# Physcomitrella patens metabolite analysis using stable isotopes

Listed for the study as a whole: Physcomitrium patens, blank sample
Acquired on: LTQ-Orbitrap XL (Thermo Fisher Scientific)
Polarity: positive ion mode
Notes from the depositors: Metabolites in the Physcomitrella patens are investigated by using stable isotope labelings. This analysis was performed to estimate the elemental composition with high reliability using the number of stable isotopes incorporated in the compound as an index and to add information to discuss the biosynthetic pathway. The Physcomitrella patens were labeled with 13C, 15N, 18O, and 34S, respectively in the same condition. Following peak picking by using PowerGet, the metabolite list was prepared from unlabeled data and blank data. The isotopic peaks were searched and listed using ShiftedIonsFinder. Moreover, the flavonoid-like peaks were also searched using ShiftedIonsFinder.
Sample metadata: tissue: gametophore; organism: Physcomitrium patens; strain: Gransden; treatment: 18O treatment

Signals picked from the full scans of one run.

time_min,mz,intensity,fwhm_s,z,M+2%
29.97,541.253,1.8e4,12,-,-
30.01,271.242,1.5e5,12,1,-
30.06,334.186,1.4e5,12,1,-
30.06,579.104,1.1e5,12,1,-
30.06,572.343,6.5e4,12,1,46
30.06,1149.184,2.3e4,12,1,51
30.06,1145.176,2.0e4,12,1,98
30.10,193.122,1.1e5,12,1,-
30.10,207.102,8.1e4,12,1,-
30.10,189.091,7.2e4,10,1,-
30.10,225.112,5.7e4,10,-,-
30.10,161.096,2.7e4,12,-,-
30.10,306.079,2.0e4,10,-,-
30.10,305.071,2.0e4,12,-,-
30.10,265.052,1.9e4,10,-,-
30.14,201.149,8.9e4,15,-,-
30.14,200.237,4.0e4,13,-,-
30.14,183.138,3.2e4,10,-,-
30.14,621.281,2.2e4,20,1,84
30.14,619.276,1.7e4,20,1,-
30.18,186.956,1.4e5,18,-,-
30.18,216.196,4.2e4,13,1,-
30.27,209.117,2.6e4,13,-,-
30.31,334.295,2.7e4,10,-,-
30.31,336.299,2.4e4,10,-,-
30.35,521.238,4.4e4,13,1,53
30.35,539.249,3.0e4,13,1,83
30.35,556.275,1.8e4,13,-,-
30.43,186.956,1.3e5,50,-,-
30.52,110.020,8.6e4,43,-,-
30.56,579.105,8.7e4,18,1,-
30.56,1147.180,1.8e4,13,1,93
30.60,158.003,1.0e5,63,-,-
30.60,193.122,5.6e4,10,-,-
30.69,577.111,1.2e5,18,1,69
30.69,576.110,4.5e4,20,-,-
30.69,581.120,4.5e4,20,1,-
30.73,175.096,4.2e4,13,-,-
30.85,102.034,5.0e4,428,-,-
30.90,209.154,2.7e4,13,-,-
30.90,191.143,2.3e4,15,-,-
31.02,195.138,1.5e5,13,1,-
31.02,177.127,3.7e4,13,-,-
31.06,523.254,2.7e4,13,1,48
31.06,271.242,1.7e4,13,-,-
31.06,267.068,1.7e4,13,-,-
31.11,110.020,8.1e4,86,-,-
31.11,572.343,2.3e4,13,1,51
31.19,470.260,7.7e4,13,1,-
31.19,651.291,2.2e4,10,1,71
31.23,348.202,2.6e4,13,1,-
31.36,171.149,1.1e5,13,-,-
31.53,171.149,1.1e5,310,-,-
31.57,226.180,8.7e4,10,1,-
31.57,289.249,5.1e4,13,1,-
31.83,186.956,1.7e5,64,-,-
31.87,555.092,2.0e4,13,1,61
32.00,112.018,1.9e4,38,-,-
32.04,484.275,4.7e4,10,1,-
32.17,209.117,1.7e4,13,-,-
32.25,246.170,1.7e4,15,-,-
32.30,110.020,7.8e4,276,-,-
32.30,158.003,7.8e4,76,-,-
32.34,555.092,1.8e4,15,1,59
32.51,288.253,3.6e4,13,1,-
32.55,232.191,6.0e4,10,-,-
32.55,304.285,3.8e4,13,1,-
32.55,668.438,3.6e4,84,-,-
32.64,666.434,8.2e4,84,-,-
32.68,362.217,1.3e5,13,1,-
32.68,244.264,7.4e4,10,-,-
32.68,288.290,1.7e4,10,-,-
32.72,420.259,2.7e4,13,1,-
32.77,232.980,3.3e4,66,-,-
32.81,667.437,2.8e4,87,-,-
32.81,214.180,2.6e4,20,1,-
32.93,404.207,1.7e4,15,-,-
33.02,343.295,1.1e5,13,1,-
33.10,186.956,1.1e5,25,-,-
33.15,287.141,7.2e4,15,1,-
33.27,244.264,2.2e4,13,-,-
33.32,675.266,5.5e4,10,1,58
33.32,214.253,1.8e4,10,-,-
33.36,191.164,3.9e4,18,-,-
33.44,304.285,6.0e4,13,1,-
33.44,484.275,4.5e4,13,1,-
33.53,158.003,5.9e4,107,-,-
33.62,1151.641,8.1e4,16,3,-
33.62,864.734,3.2e4,11,2,-
33.62,230.248,3.0e4,11,-,-
33.62,864.484,2.2e4,16,2,-
33.88,380.207,3.0e4,13,-,-
33.96,555.293,2.2e4,33,1,-
34.22,834.282,2.0e4,41,1,-
34.30,318.300,1.2e5,13,1,15
34.60,355.230,3.3e4,348,-,-
34.60,720.444,1.7e4,56,-,-
34.81,205.143,1.0e5,18,1,-
34.81,222.170,2.9e4,15,-,-
34.81,1146.309,2.9e4,15,3,-
